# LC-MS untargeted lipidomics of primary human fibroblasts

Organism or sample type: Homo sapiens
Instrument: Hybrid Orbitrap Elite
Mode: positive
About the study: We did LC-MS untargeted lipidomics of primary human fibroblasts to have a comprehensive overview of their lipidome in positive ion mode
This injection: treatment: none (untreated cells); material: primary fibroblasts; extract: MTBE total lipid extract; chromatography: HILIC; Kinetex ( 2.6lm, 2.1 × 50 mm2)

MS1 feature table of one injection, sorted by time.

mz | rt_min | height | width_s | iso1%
524.361 | 3.67 | 1.0e4 | 7 | -
217.106 | 3.67 | 5.7e3 | 11 | -
723.529 | 3.67 | 4.9e3 | 7 | -
400.350 | 3.67 | 2.4e3 | 7 | -
549.416 | 3.68 | 1.2e4 | 6 | 82
229.228 | 3.68 | 1.2e4 | 10 | -
363.172 | 3.68 | 6.7e3 | 10 | -
1030.688 | 3.68 | 5.9e3 | 7 | -
235.000 | 3.68 | 5.3e3 | 9 | -
249.077 | 3.68 | 4.5e3 | 9 | -
327.201 | 3.68 | 3.7e3 | 7 | -
801.596 | 3.69 | 1.7e4 | 2 | -
254.196 | 3.69 | 7.0e3 | 16 | -
535.400 | 3.69 | 6.9e3 | 6 | -
496.420 | 3.69 | 6.6e3 | 10 | -
284.961 | 3.69 | 5.3e3 | 6 | -
614.483 | 3.69 | 5.0e3 | 12 | -
416.337 | 3.69 | 4.8e3 | 9 | -
1146.336 | 3.69 | 4.1e3 | 7 | -
571.429 | 3.71 | 1.6e4 | 4 | 43
480.426 | 3.71 | 5.1e3 | 9 | -
301.285 | 3.71 | 5.1e3 | 7 | -
860.659 | 3.72 | 9.1e3 | 4 | -
546.374 | 3.72 | 7.1e3 | 5 | 87
355.368 | 3.72 | 6.1e3 | 10 | -
251.000 | 3.72 | 5.0e3 | 20 | -
257.304 | 3.72 | 3.6e3 | 4 | -
624.480 | 3.74 | 1.7e4 | 8 | 37
845.622 | 3.74 | 1.0e4 | 5 | -
639.516 | 3.74 | 8.0e3 | 7 | -
1168.850 | 3.74 | 7.0e3 | 4 | -
625.501 | 3.74 | 6.5e3 | 5 | -
759.222 | 3.74 | 4.6e3 | 10 | -
253.131 | 3.74 | 3.7e3 | 6 | -
593.442 | 3.75 | 1.4e4 | 5 | 67
291.088 | 3.75 | 7.2e3 | 12 | -
368.300 | 3.75 | 6.4e3 | 4 | -
833.241 | 3.75 | 5.4e3 | 17 | -
386.338 | 3.75 | 4.5e3 | 6 | -
876.653 | 3.76 | 1.9e4 | 3 | -
407.055 | 3.76 | 9.1e3 | 6 | -
207.159 | 3.76 | 7.9e3 | 14 | -
402.069 | 3.76 | 6.9e3 | 10 | -
611.485 | 3.76 | 6.3e3 | 6 | -
511.374 | 3.76 | 5.8e3 | 7 | -
332.331 | 3.76 | 5.4e3 | 13 | -
636.593 | 3.76 | 5.1e3 | 10 | -
430.389 | 3.78 | 5.5e3 | 11 | -
525.389 | 3.78 | 5.4e3 | 22 | -
220.206 | 3.78 | 5.3e3 | 8 | -
269.211 | 3.78 | 4.8e3 | 8 | -
486.379 | 3.78 | 4.1e3 | 7 | -
920.680 | 3.79 | 1.8e4 | 3 | 74
601.439 | 3.79 | 1.3e4 | 4 | 74
538.162 | 3.79 | 6.0e3 | 4 | -
328.233 | 3.79 | 5.3e3 | 7 | -
237.170 | 3.79 | 4.7e3 | 7 | -
354.285 | 3.80 | 6.7e3 | 35 | -
354.249 | 3.80 | 6.2e3 | 21 | -
238.217 | 3.80 | 5.6e3 | 5 | -
528.389 | 3.80 | 4.3e3 | 7 | -
400.097 | 3.82 | 4.8e3 | 20 | -
228.196 | 3.82 | 4.5e3 | 9 | -
637.468 | 3.83 | 1.8e4 | 7 | 84
964.706 | 3.83 | 1.7e4 | 3 | -
217.107 | 3.83 | 1.1e4 | 10 | -
477.368 | 3.83 | 9.5e3 | 14 | -
272.259 | 3.83 | 9.0e3 | 4 | -
469.363 | 3.83 | 6.8e3 | 24 | -
427.378 | 3.83 | 5.2e3 | 15 | -
613.553 | 3.83 | 4.0e3 | 12 | -
455.348 | 3.85 | 1.3e4 | 9 | -
623.453 | 3.85 | 7.8e3 | 5 | -
296.243 | 3.85 | 7.6e3 | 13 | -
595.588 | 3.85 | 6.6e3 | 9 | -
424.363 | 3.85 | 6.2e3 | 20 | -
324.275 | 3.85 | 6.2e3 | 8 | -
286.249 | 3.85 | 5.7e3 | 27 | -
659.983 | 3.86 | 1.4e4 | 6 | -
1008.733 | 3.86 | 1.1e4 | 6 | -
737.546 | 3.86 | 7.2e3 | 10 | -
663.454 | 3.86 | 6.3e3 | 4 | -
427.316 | 3.86 | 5.5e3 | 8 | -
471.342 | 3.86 | 5.2e3 | 4 | -
353.207 | 3.86 | 4.5e3 | 13 | -
332.006 | 3.86 | 4.2e3 | 7 | -
980.701 | 3.87 | 1.5e4 | 5 | -
371.290 | 3.87 | 5.2e3 | 16 | -
331.168 | 3.87 | 4.0e3 | 6 | -
1423.039 | 3.89 | 1.2e4 | 4 | 79
309.063 | 3.89 | 8.2e3 | 30 | -
407.056 | 3.89 | 7.1e3 | 22 | -
413.337 | 3.89 | 5.2e3 | 7 | -
513.837 | 3.89 | 3.4e3 | 5 | -
496.376 | 3.90 | 1.9e4 | 7 | 35
494.811 | 3.91 | 1.8e4 | 7 | -
608.385 | 3.91 | 1.4e4 | 13 | -
681.495 | 3.91 | 1.2e4 | 11 | 78
659.482 | 3.91 | 1.2e4 | 9 | -
379.270 | 3.91 | 1.1e4 | 3 | -
